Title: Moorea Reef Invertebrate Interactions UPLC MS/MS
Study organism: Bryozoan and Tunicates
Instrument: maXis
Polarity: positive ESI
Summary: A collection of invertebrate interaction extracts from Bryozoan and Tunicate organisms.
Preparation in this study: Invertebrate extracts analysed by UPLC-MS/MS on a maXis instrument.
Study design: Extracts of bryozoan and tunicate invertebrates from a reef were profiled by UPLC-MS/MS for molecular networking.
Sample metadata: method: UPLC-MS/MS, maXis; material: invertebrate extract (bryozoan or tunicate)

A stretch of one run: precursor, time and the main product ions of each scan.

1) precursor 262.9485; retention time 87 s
peaks <- data.frame(mz_array = c(138.9907, 144.9985, 162.0075, 165.9424, 184.9796, 198.1095, 206.0970, 214.9532, 221.1028, 221.9288, 229.9075, 231.8507, 234.9592, 239.9357, 244.9337, 252.9684, 260.9195, 261.1059),
  intensity_array = c(459, 369, 405, 486, 360, 486, 504, 441, 405, 459, 396, 396, 414, 459, 999, 414, 414, 405))

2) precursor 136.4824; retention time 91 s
peaks <- data.frame(mz_array = c(97.9891, 105.0318, 115.9672, 116.9332, 120.9392, 134.9441),
  intensity_array = c(829, 999, 302, 659, 659, 848))

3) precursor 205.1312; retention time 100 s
peaks <- data.frame(mz_array = c(53.9997, 104.9616, 106.9689, 107.9854, 108.9611, 120.9557, 120.9830, 124.9751, 130.9573, 139.9585, 143.9801, 148.9287, 158.9874, 161.1051, 164.9755, 165.9451, 174.9817, 192.9533),
  intensity_array = c(606, 437, 392, 482, 473, 348, 535, 482, 410, 348, 392, 401, 446, 455, 401, 366, 999, 490))

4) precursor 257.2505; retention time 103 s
peaks <- data.frame(mz_array = c(98.9767, 100.9526, 131.0005, 133.9777, 136.9629, 152.9483, 158.9288, 178.9446, 185.8803, 186.0023, 200.9293, 201.9267, 216.9259, 218.9257, 226.9047, 236.9444, 237.9045, 238.9210),
  intensity_array = c(397, 427, 366, 397, 458, 397, 397, 404, 420, 488, 618, 359, 351, 557, 381, 999, 351, 427))

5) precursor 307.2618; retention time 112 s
peaks <- data.frame(mz_array = c(113.9095, 134.9449, 152.0934, 158.9262, 178.0437, 186.9174, 201.0034, 212.9313, 218.8902, 227.8802, 235.1940, 237.8925, 238.9331, 242.8846, 245.8894, 246.8966, 261.9196, 272.9848),
  intensity_array = c(396, 386, 504, 406, 485, 435, 564, 554, 406, 999, 396, 455, 544, 435, 791, 445, 445, 406))

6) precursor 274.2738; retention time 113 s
peaks <- data.frame(mz_array = c(133.9904, 134.9427, 144.9290, 147.1186, 152.9497, 158.9262, 163.9143, 170.9632, 177.0260, 185.0838, 186.9175, 188.9652, 195.8400, 198.9251, 216.9412, 234.9525, 252.9617, 254.2512),
  intensity_array = c(281, 398, 382, 367, 421, 273, 304, 367, 343, 320, 421, 351, 250, 336, 304, 999, 304, 312))

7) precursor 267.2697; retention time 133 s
peaks <- data.frame(mz_array = c(102.0567, 134.9406, 136.9279, 170.9606, 176.9361, 184.9674, 190.1180, 198.9177, 209.9611, 212.9429, 216.9308, 218.9339, 224.9165, 228.8892, 229.8773, 230.9309, 242.8908, 264.9185),
  intensity_array = c(687, 387, 483, 709, 430, 483, 398, 408, 376, 376, 559, 999, 440, 473, 569, 473, 483, 451))

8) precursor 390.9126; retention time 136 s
peaks <- data.frame(mz_array = c(149.0277, 284.3530, 292.9052, 299.9042, 301.3637, 307.8753, 314.9052, 321.0730, 324.2420, 328.8677, 329.1707, 338.8725, 343.2657, 347.1866, 352.9211, 359.3470, 370.8965, 389.2398),
  intensity_array = c(400, 589, 999, 473, 579, 452, 463, 431, 431, 463, 473, 400, 558, 473, 505, 673, 620, 715))

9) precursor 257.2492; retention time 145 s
peaks <- data.frame(mz_array = c(133.9767, 134.9430, 158.9261, 171.1819, 178.9180, 178.9473, 194.8506, 194.9061, 198.0061, 200.9113, 201.9194, 203.9373, 205.8916, 218.9357, 220.9079, 234.9473, 236.9430, 252.9622),
  intensity_array = c(364, 380, 441, 341, 395, 426, 341, 434, 465, 534, 372, 480, 472, 558, 356, 999, 728, 465))

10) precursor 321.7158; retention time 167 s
peaks <- data.frame(mz_array = c(129.1023, 131.0010, 143.1194, 172.1124, 188.9523, 216.1324, 251.9040, 254.1883, 254.8769, 255.0929, 258.1421, 260.9040, 262.1617, 270.9265, 278.1294, 280.8860, 281.9337, 294.9413),
  intensity_array = c(999, 269, 511, 274, 263, 258, 291, 258, 346, 324, 269, 285, 296, 307, 285, 291, 274, 258))

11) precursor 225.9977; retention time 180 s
peaks <- data.frame(mz_array = c(107.0038, 116.0046, 117.9330, 120.9528, 122.9664, 138.9660, 152.0565, 156.9722, 169.9893, 172.9685, 174.9852, 182.0065, 182.9307, 184.9430, 184.9716, 200.9354, 201.0175, 212.9312),
  intensity_array = c(420, 395, 344, 369, 756, 999, 378, 554, 336, 353, 386, 445, 504, 411, 823, 369, 411, 420))

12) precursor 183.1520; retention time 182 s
peaks <- data.frame(mz_array = c(84.1162, 88.9521, 104.9563, 106.9638, 115.9758, 116.9367, 118.9635, 124.9721, 128.0623, 130.9641, 133.9769, 134.9444, 134.9822, 142.9845, 156.9714, 164.9703, 174.9822, 175.9771),
  intensity_array = c(143, 181, 152, 443, 160, 506, 194, 426, 211, 185, 999, 211, 177, 417, 164, 177, 219, 177))

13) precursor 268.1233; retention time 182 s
peaks <- data.frame(mz_array = c(71.0351, 97.0837, 98.0955, 120.0878, 123.1180, 140.1435, 151.9955, 155.9194, 188.9843, 192.9480, 211.1100, 230.9524, 234.9429, 234.9607, 236.9026, 240.9206, 245.9198, 260.9070),
  intensity_array = c(262, 232, 217, 232, 434, 999, 293, 288, 222, 252, 288, 267, 348, 303, 247, 237, 227, 278))

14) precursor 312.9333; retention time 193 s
peaks <- data.frame(mz_array = c(120.0768, 136.0125, 147.0679, 168.1764, 203.0446, 232.9343, 239.9304, 261.9326, 270.9153, 271.9212, 276.9107, 277.9033, 279.9928, 290.8933, 294.9151, 295.9249, 296.9131, 299.8972),
  intensity_array = c(381, 457, 398, 356, 508, 483, 406, 474, 398, 372, 999, 390, 381, 406, 804, 372, 559, 762))

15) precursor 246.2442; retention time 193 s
peaks <- data.frame(mz_array = c(104.9584, 106.9606, 122.9070, 130.9618, 134.9406, 146.9112, 149.1010, 194.9060, 197.0611, 198.9278, 200.9471, 201.9436, 203.9213, 205.1159, 208.8387, 230.9306, 231.9477, 234.9562),
  intensity_array = c(483, 615, 417, 461, 450, 626, 604, 999, 538, 373, 516, 571, 692, 450, 439, 648, 549, 779))

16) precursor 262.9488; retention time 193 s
peaks <- data.frame(mz_array = c(106.0780, 124.0562, 128.0376, 134.9375, 151.9610, 180.0157, 184.9675, 197.0053, 199.0597, 200.1962, 201.2179, 205.1305, 212.9488, 213.9164, 216.9408, 226.1024, 226.9261, 256.9509),
  intensity_array = c(264, 248, 238, 312, 275, 391, 259, 254, 338, 999, 259, 486, 285, 254, 243, 270, 428, 248))

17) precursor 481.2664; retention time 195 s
peaks <- data.frame(mz_array = c(188.1460, 208.9684, 215.1400, 266.1178, 296.2540, 297.8995, 335.8513, 342.8383, 357.8705, 358.3673, 368.8920, 389.2045, 396.0620, 412.3846, 429.9394, 459.1649, 461.8839, 481.2626),
  intensity_array = c(241, 272, 251, 204, 225, 298, 209, 209, 261, 204, 214, 230, 298, 256, 246, 220, 246, 999))

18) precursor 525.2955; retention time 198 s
peaks <- data.frame(mz_array = c(171.1115, 185.1082, 203.1353, 223.1364, 279.9462, 306.0457, 307.0555, 329.9903, 340.9295, 356.0741, 376.4095, 377.8387, 390.8895, 410.3432, 413.9004, 433.1165, 448.8033, 521.1476),
  intensity_array = c(999, 867, 867, 773, 848, 754, 735, 754, 791, 773, 848, 867, 735, 754, 961, 754, 905, 754))

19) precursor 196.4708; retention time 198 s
peaks <- data.frame(mz_array = c(108.1384, 110.0079, 112.9224, 134.9360, 138.9565, 139.9538, 141.9515, 149.0962, 150.9818, 152.9531, 156.9615, 156.9808, 162.9380, 166.9715, 174.9740, 175.9762, 190.9582, 192.9848),
  intensity_array = c(267, 293, 331, 299, 267, 280, 369, 312, 350, 305, 999, 382, 331, 274, 516, 299, 350, 331))

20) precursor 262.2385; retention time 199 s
peaks <- data.frame(mz_array = c(56.0504, 100.9866, 103.0982, 117.0600, 141.0478, 142.9843, 148.0344, 157.9949, 178.9979, 179.0724, 198.9321, 200.9208, 201.2000, 224.8988, 226.9227, 236.9462, 252.9559, 254.9572),
  intensity_array = c(442, 398, 495, 521, 398, 469, 433, 433, 742, 407, 354, 362, 371, 460, 407, 999, 389, 424))

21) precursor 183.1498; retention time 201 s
peaks <- data.frame(mz_array = c(88.9560, 89.0723, 97.9360, 97.9911, 115.9651, 116.9288, 122.9732, 124.9728, 130.0735, 133.9779, 134.9408, 138.9627, 142.9821, 155.0587, 172.9717, 174.9892, 175.9825, 180.0372),
  intensity_array = c(414, 430, 300, 366, 430, 382, 471, 479, 341, 772, 382, 317, 999, 284, 414, 544, 317, 463))

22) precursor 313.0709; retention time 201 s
peaks <- data.frame(mz_array = c(45.9809, 141.0880, 169.0702, 171.0934, 179.0299, 197.0753, 215.1022, 220.2344, 222.9138, 236.9117, 238.9088, 245.8760, 258.8989, 260.9230, 267.0681, 294.9167, 296.9118, 296.9373),
  intensity_array = c(417, 434, 408, 417, 478, 400, 469, 391, 513, 478, 487, 539, 999, 660, 547, 799, 530, 513))

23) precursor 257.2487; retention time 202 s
peaks <- data.frame(mz_array = c(134.9408, 136.9351, 141.0479, 154.9646, 167.9188, 179.9892, 185.0380, 186.9232, 195.1562, 198.9252, 199.9927, 212.9171, 213.9920, 216.1069, 216.9419, 234.9492, 236.9442, 239.9121),
  intensity_array = c(417, 428, 560, 604, 582, 472, 483, 571, 428, 483, 615, 428, 505, 461, 461, 999, 801, 571))

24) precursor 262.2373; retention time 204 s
peaks <- data.frame(mz_array = c(133.9802, 144.9675, 152.9464, 156.1727, 183.9897, 196.9413, 198.9378, 199.9364, 200.1924, 200.9333, 201.9325, 211.0753, 214.9476, 217.9440, 232.9668, 234.9543, 238.9458, 244.9395),
  intensity_array = c(398, 339, 390, 356, 322, 356, 364, 347, 296, 406, 330, 313, 364, 440, 381, 999, 347, 406))

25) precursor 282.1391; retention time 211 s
peaks <- data.frame(mz_array = c(95.0892, 102.0568, 109.1003, 137.0724, 144.0112, 154.1605, 156.1056, 157.0588, 169.0391, 169.0831, 180.0372, 206.8745, 218.9346, 236.9483, 243.9150, 260.9101, 261.0579, 269.9140),
  intensity_array = c(227, 126, 150, 138, 179, 999, 89, 166, 150, 203, 49, 175, 191, 130, 231, 158, 227, 203))

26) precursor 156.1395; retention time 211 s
peaks <- data.frame(mz_array = c(97.9320, 97.9581, 106.9607, 107.9111, 115.9687, 116.9328, 120.9393, 124.9780, 128.8423, 133.9792, 134.9435, 142.9811, 145.9606, 152.9508),
  intensity_array = c(298, 494, 556, 191, 999, 410, 264, 331, 73, 556, 303, 241, 298, 185))

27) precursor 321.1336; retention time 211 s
peaks <- data.frame(mz_array = c(130.0666, 158.0606, 161.9545, 164.0622, 171.9608, 176.9468, 197.1003, 200.9472, 211.0116, 213.9165, 216.9145, 221.1355, 232.9370, 246.1380, 261.0932, 287.3593, 290.8969, 315.8876),
  intensity_array = c(539, 999, 490, 559, 440, 470, 490, 589, 480, 440, 490, 420, 529, 529, 440, 659, 440, 559))

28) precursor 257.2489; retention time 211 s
peaks <- data.frame(mz_array = c(97.9596, 134.9453, 135.0909, 140.9226, 154.1560, 162.9178, 187.9333, 189.9619, 198.0005, 198.9216, 200.9275, 212.9199, 216.9233, 234.9407, 236.9503, 248.9417, 252.9591, 254.9593),
  intensity_array = c(435, 426, 407, 490, 398, 407, 407, 342, 351, 943, 768, 444, 361, 999, 398, 389, 407, 351))

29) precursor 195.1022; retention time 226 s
peaks <- data.frame(mz_array = c(88.9465, 97.9949, 98.9779, 110.9758, 116.9631, 124.9928, 134.9429, 135.9429, 136.9302, 136.9768, 138.9482, 152.9556, 156.9652, 156.9743, 160.9561, 174.9746, 176.9870, 193.1964),
  intensity_array = c(422, 321, 367, 467, 330, 412, 972, 394, 522, 367, 449, 358, 339, 422, 321, 999, 495, 504))

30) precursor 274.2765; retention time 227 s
peaks <- data.frame(mz_array = c(102.0305, 134.9428, 154.9891, 157.1009, 180.9654, 181.9313, 186.9391, 188.0639, 198.9276, 210.9506, 216.9390, 221.9197, 228.9282, 230.2633, 234.9536, 252.9682, 256.2612, 274.2728),
  intensity_array = c(294, 363, 263, 247, 310, 284, 305, 263, 536, 294, 662, 268, 300, 300, 999, 263, 436, 505))
